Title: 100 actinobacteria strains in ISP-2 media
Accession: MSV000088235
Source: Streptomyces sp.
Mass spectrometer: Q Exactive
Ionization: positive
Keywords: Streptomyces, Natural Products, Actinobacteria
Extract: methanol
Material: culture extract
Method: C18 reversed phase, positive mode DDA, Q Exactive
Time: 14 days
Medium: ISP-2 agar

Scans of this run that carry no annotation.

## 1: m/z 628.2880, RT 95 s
313.0846 = 1% | 328.0720 = 1% | 329.0798 = 3% | 346.0823 = 1% | 355.1428 = 1% | 411.1454 = 2% | 428.1721 = 12% | 429.1757 = 1% | 454.1511 = 2% | 482.1832 = 2% | 510.1774 = 12% | 511.1813 = 1% | 511.2444 = 1% | 527.2042 = 1% | 528.1877 = 2% | 554.2510 = 1% | 582.2845 = 1% | 593.2518 = 1% | 610.2784 = 3% | 611.2588 = 5% | 611.2989 = 1% | 628.2886 = 100%

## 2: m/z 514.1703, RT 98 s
270.0666 = 3% | 314.0555 = 3% | 332.0663 = 2% | 351.1555 = 3% | 385.1432 = 7% | 397.1300 = 12% | 414.1564 = 100% | 415.1596 = 12% | 454.1498 = 2% | 468.1670 = 12% | 496.1618 = 27% | 497.1660 = 2% | 514.1710 = 21%

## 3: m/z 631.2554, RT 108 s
129.1024 = 1% | 166.0535 = 1% | 215.1393 = 1% | 429.1739 = 1% | 430.1763 = 2% | 511.1802 = 1% | 512.1815 = 2% | 513.1834 = 1% | 612.2798 = 1% | 613.2658 = 1% | 631.2567 = 100%

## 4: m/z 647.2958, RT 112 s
129.1025 = 1% | 647.2963 = 100%

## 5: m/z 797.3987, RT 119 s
140.0707 = 100% | 141.0739 = 3% | 201.1231 = 3% | 243.1344 = 5% | 250.0938 = 6% | 258.1815 = 10% | 361.2447 = 5% | 500.3086 = 23% | 501.3115 = 3% | 537.2255 = 2%

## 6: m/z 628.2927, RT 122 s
255.0428 = 3% | 270.0661 = 3% | 299.0692 = 4% | 314.0562 = 5% | 315.0640 = 12% | 332.0670 = 5% | 352.0958 = 5% | 370.1064 = 9% | 387.1093 = 2% | 397.1300 = 17% | 412.1617 = 2% | 414.1565 = 40% | 428.1719 = 5% | 468.1672 = 20% | 494.1670 = 5% | 495.1708 = 3% | 496.1622 = 100% | 498.1781 = 3% | 510.1774 = 5% | 514.1724 = 3% | 611.2244 = 21% | 628.2887 = 45%

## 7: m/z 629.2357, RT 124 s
253.0636 = 2% | 255.0428 = 2% | 270.0663 = 3% | 297.0535 = 2% | 299.0690 = 4% | 314.0562 = 6% | 315.0639 = 12% | 332.0669 = 5% | 352.0957 = 5% | 370.1063 = 8% | 387.1088 = 2% | 397.1298 = 17% | 414.1564 = 36% | 415.1599 = 4% | 468.1671 = 19% | 469.1703 = 2% | 496.1621 = 88% | 497.1649 = 12% | 514.1721 = 3% | 611.2252 = 16% | 612.2277 = 3% | 629.2362 = 100%

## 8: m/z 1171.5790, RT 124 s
200.0919 = 23% | 201.1234 = 7% | 319.2342 = 15% | 400.2085 = 6% | 518.3188 = 100% | 519.3218 = 9% | 571.2300 = 4% | 654.2677 = 13%

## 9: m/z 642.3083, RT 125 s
315.0642 = 2% | 343.0956 = 3% | 360.0984 = 1% | 383.1373 = 3% | 414.1566 = 5% | 425.1613 = 2% | 442.1878 = 14% | 443.1905 = 1% | 454.1514 = 3% | 468.1668 = 1% | 496.1619 = 6% | 496.1984 = 2% | 524.1931 = 12% | 525.1955 = 2% | 525.2592 = 2% | 542.2031 = 2% | 554.2513 = 2% | 614.2722 = 1% | 624.2555 = 1% | 624.2999 = 3% | 625.2734 = 5% | 642.3078 = 100%

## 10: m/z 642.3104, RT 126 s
315.0641 = 2% | 343.0956 = 3% | 383.1377 = 3% | 400.1407 = 2% | 414.1564 = 6% | 425.1611 = 2% | 442.1879 = 14% | 443.1904 = 2% | 454.1515 = 2% | 468.1677 = 2% | 496.1617 = 6% | 496.1979 = 2% | 524.1931 = 13% | 525.1959 = 2% | 525.2608 = 2% | 542.2029 = 2% | 554.2523 = 2% | 614.2732 = 2% | 624.2455 = 2% | 624.2985 = 3% | 625.2735 = 5% | 642.3079 = 100%

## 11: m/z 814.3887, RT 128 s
299.0696 = 1% | 315.0642 = 2% | 397.1300 = 2% | 414.1566 = 11% | 468.1669 = 3% | 471.1782 = 2% | 496.1619 = 17% | 497.1665 = 2% | 498.1779 = 2% | 514.1719 = 4% | 537.2200 = 2% | 554.2516 = 5% | 572.2623 = 8% | 596.2635 = 2% | 614.2728 = 8% | 654.2680 = 4% | 680.2839 = 3% | 696.2786 = 21% | 697.2817 = 4% | 714.2896 = 3% | 796.3764 = 2% | 814.3889 = 100%

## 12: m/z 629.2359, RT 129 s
255.0427 = 2% | 270.0663 = 3% | 299.0690 = 4% | 314.0561 = 5% | 315.0640 = 11% | 332.0669 = 5% | 334.0852 = 2% | 352.0957 = 5% | 370.1063 = 8% | 387.1092 = 2% | 397.1298 = 17% | 414.1563 = 35% | 415.1603 = 3% | 468.1671 = 17% | 469.1696 = 2% | 496.1620 = 87% | 497.1649 = 11% | 498.1775 = 2% | 514.1720 = 3% | 611.2252 = 16% | 612.2284 = 3% | 629.2361 = 100%

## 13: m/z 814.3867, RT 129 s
315.0639 = 2% | 397.1311 = 2% | 414.1566 = 12% | 468.1675 = 2% | 471.1778 = 1% | 496.1622 = 17% | 497.1655 = 2% | 498.1762 = 1% | 514.1722 = 3% | 537.2238 = 2% | 554.2514 = 5% | 572.2623 = 8% | 573.2667 = 2% | 596.2606 = 2% | 614.2729 = 8% | 654.2673 = 4% | 680.2836 = 2% | 696.2786 = 19% | 697.2818 = 3% | 714.2892 = 3% | 796.3784 = 2% | 814.3890 = 100%

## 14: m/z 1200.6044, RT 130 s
201.1235 = 11% | 243.1343 = 31% | 305.2187 = 17% | 361.2452 = 2% | 401.2399 = 3% | 443.2506 = 9% | 547.3455 = 100% | 548.3488 = 9% | 600.2577 = 11% | 654.2686 = 5%

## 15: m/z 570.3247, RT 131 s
128.0820 = 35% | 144.1020 = 3% | 165.1025 = 3% | 183.1123 = 5% | 201.1235 = 52% | 202.1270 = 3% | 210.0874 = 10% | 229.1550 = 6% | 243.1342 = 100% | 244.1380 = 7% | 283.1276 = 6% | 328.1982 = 18% | 361.2453 = 3% | 383.2274 = 5% | 384.2300 = 2% | 385.2455 = 3% | 387.2244 = 3% | 401.2398 = 11% | 443.2506 = 12% | 483.2429 = 16% | 484.2462 = 8% | 570.3267 = 26%

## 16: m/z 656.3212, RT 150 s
201.1233 = 1% | 356.1056 = 1% | 357.1112 = 2% | 374.1138 = 1% | 414.1566 = 1% | 439.1771 = 2% | 454.1520 = 2% | 456.2034 = 13% | 457.2068 = 1% | 510.2136 = 2% | 537.2241 = 1% | 538.2083 = 11% | 539.2115 = 2% | 539.2751 = 1% | 554.2515 = 1% | 555.2339 = 1% | 556.2182 = 2% | 621.2800 = 1% | 638.3112 = 3% | 639.2925 = 5% | 640.2971 = 1% | 656.3207 = 100%

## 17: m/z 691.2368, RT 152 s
137.0459 = 100% | 138.0491 = 3% | 149.0235 = 4% | 168.1021 = 3% | 191.0703 = 8% | 201.1236 = 5% | 219.0654 = 16% | 243.1342 = 5% | 261.0760 = 86% | 262.0793 = 7% | 279.0866 = 67% | 280.0901 = 6% | 357.0211 = 7% | 375.0315 = 6% | 573.1325 = 3% | 691.2420 = 2%

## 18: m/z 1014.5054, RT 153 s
137.0459 = 4% | 201.1232 = 3% | 397.1303 = 3% | 401.2400 = 11% | 414.1566 = 6% | 496.1624 = 10% | 514.1718 = 5% | 537.2244 = 3% | 554.2509 = 5% | 572.2625 = 11% | 601.3557 = 3% | 614.2728 = 7% | 654.2679 = 6% | 680.2852 = 4% | 696.2783 = 20% | 697.2830 = 4% | 714.2891 = 7% | 772.3765 = 11% | 896.3951 = 11% | 914.4028 = 4% | 996.4915 = 3% | 1014.5046 = 100%

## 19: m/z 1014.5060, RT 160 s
201.1238 = 4% | 243.1343 = 3% | 397.2092 = 3% | 414.1562 = 6% | 496.1618 = 8% | 514.1727 = 4% | 554.2520 = 5% | 556.2694 = 2% | 572.2620 = 10% | 596.2625 = 2% | 614.2716 = 7% | 654.2668 = 8% | 680.2866 = 4% | 696.2777 = 15% | 714.2896 = 5% | 772.3801 = 11% | 814.3878 = 4% | 854.3851 = 4% | 896.3969 = 8% | 897.3971 = 4% | 996.4939 = 2% | 1014.5050 = 100%

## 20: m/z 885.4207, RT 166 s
199.1078 = 17% | 201.1235 = 5% | 213.0871 = 21% | 219.1342 = 10% | 227.1028 = 98% | 228.1065 = 5% | 298.1762 = 6% | 310.1035 = 7% | 326.1712 = 83% | 327.1747 = 7% | 328.1142 = 100% | 329.1174 = 7% | 413.2033 = 20% | 423.1874 = 6% | 427.2193 = 10% | 441.1983 = 44% | 445.2296 = 90% | 446.2327 = 10% | 558.3139 = 5% | 667.2938 = 9% | 738.3680 = 5% | 766.3625 = 13%

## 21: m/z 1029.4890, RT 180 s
159.0919 = 69% | 187.1079 = 44% | 199.1078 = 27% | 260.1397 = 31% | 288.1347 = 55% | 288.1549 = 22% | 310.1397 = 18% | 316.1296 = 51% | 415.1982 = 17% | 417.1772 = 56% | 450.2139 = 26% | 468.2249 = 100% | 478.2096 = 23% | 496.2200 = 89% | 514.2303 = 46% | 516.2433 = 17% | 613.2989 = 27% | 625.2629 = 64% | 643.2726 = 31% | 724.3311 = 17% | 742.3408 = 28% | 825.3765 = 41%

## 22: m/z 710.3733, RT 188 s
129.1021 = 4% | 183.1131 = 4% | 201.1236 = 44% | 202.1270 = 5% | 229.1556 = 9% | 243.1343 = 49% | 266.1506 = 4% | 268.1295 = 99% | 269.1323 = 7% | 282.1449 = 6% | 283.1292 = 7% | 312.1562 = 5% | 350.1355 = 7% | 383.1929 = 6% | 401.2407 = 5% | 454.2666 = 8% | 466.2676 = 7% | 467.2692 = 11% | 468.2459 = 100% | 469.2486 = 10% | 482.2602 = 6% | 710.3814 = 9%

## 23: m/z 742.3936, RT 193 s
159.0921 = 1% | 201.1234 = 3% | 229.1553 = 1% | 243.1344 = 3% | 282.1449 = 3% | 381.1410 = 6% | 424.1654 = 3% | 452.2137 = 3% | 454.1520 = 2% | 480.2097 = 3% | 482.2617 = 3% | 524.2658 = 6% | 541.2656 = 2% | 542.2738 = 2% | 554.2525 = 2% | 606.2716 = 6% | 623.2707 = 2% | 624.2814 = 4% | 707.3563 = 2% | 724.3829 = 34% | 725.3843 = 7% | 742.3923 = 100%

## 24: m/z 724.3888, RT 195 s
201.1234 = 15% | 243.1341 = 26% | 282.1450 = 100% | 283.1485 = 7% | 364.1506 = 8% | 401.2399 = 2% | 482.2614 = 65% | 483.2645 = 9%

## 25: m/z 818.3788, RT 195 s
187.1080 = 13% | 201.1236 = 12% | 215.1030 = 11% | 217.0821 = 29% | 225.1231 = 7% | 229.1184 = 8% | 231.0616 = 10% | 243.1345 = 9% | 245.0770 = 100% | 299.1235 = 16% | 302.1349 = 7% | 330.1299 = 16% | 340.1503 = 8% | 344.1455 = 42% | 358.1610 = 26% | 445.1568 = 10% | 445.2296 = 8% | 455.1771 = 9% | 473.1883 = 13% | 570.2039 = 8% | 574.1998 = 14% | 588.2155 = 17%

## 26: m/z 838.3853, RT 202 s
166.0864 = 27% | 199.0715 = 35% | 201.1235 = 98% | 213.0870 = 19% | 217.0822 = 53% | 229.1185 = 100% | 231.0977 = 73% | 265.1546 = 19% | 312.1555 = 16% | 326.1355 = 15% | 328.1141 = 68% | 330.1662 = 33% | 344.1455 = 73% | 346.1248 = 59% | 427.1829 = 81% | 443.1404 = 19% | 445.1932 = 74% | 461.1514 = 19% | 556.2255 = 94% | 560.2217 = 15% | 574.2361 = 46% | 655.2951 = 21%

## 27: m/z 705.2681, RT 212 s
255.0430 = 3% | 329.0952 = 3% | 331.1108 = 4% | 352.0961 = 5% | 370.1061 = 8% | 375.1005 = 5% | 390.0877 = 5% | 391.0955 = 11% | 408.0984 = 7% | 473.1613 = 21% | 474.1641 = 3% | 490.1881 = 38% | 491.1932 = 5% | 544.1985 = 26% | 545.2014 = 6% | 572.1937 = 100% | 573.1965 = 17% | 574.2087 = 3% | 590.2045 = 4% | 687.2566 = 19% | 688.2557 = 4% | 705.2679 = 87%

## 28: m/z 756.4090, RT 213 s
116.0707 = 2% | 326.2078 = 1% | 438.1817 = 4% | 439.1878 = 2% | 454.1509 = 2% | 538.2820 = 10% | 539.2846 = 1% | 554.2520 = 1% | 592.2909 = 2% | 620.2872 = 9% | 621.2916 = 1% | 638.2985 = 4% | 639.3009 = 1% | 720.3865 = 3% | 721.3718 = 3% | 738.3982 = 53% | 739.4007 = 14% | 756.4087 = 100%

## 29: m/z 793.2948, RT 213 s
168.1018 = 4% | 201.1235 = 6% | 217.0636 = 5% | 270.0663 = 4% | 298.0851 = 6% | 299.0697 = 9% | 364.1329 = 7% | 397.1301 = 27% | 414.1565 = 36% | 468.1671 = 33% | 472.1638 = 6% | 480.1661 = 4% | 481.1743 = 9% | 490.1760 = 8% | 496.1622 = 100% | 497.1660 = 13% | 498.1764 = 4% | 507.1779 = 12% | 572.2614 = 5% | 731.2935 = 9% | 749.3049 = 90% | 750.3079 = 19%

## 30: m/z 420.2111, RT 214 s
120.0808 = 2% | 130.0502 = 2% | 162.0223 = 3% | 201.1238 = 3% | 225.1485 = 5% | 305.1111 = 72% | 306.1145 = 5% | 337.1369 = 2% | 388.1845 = 14% | 389.1877 = 1% | 420.2109 = 100%
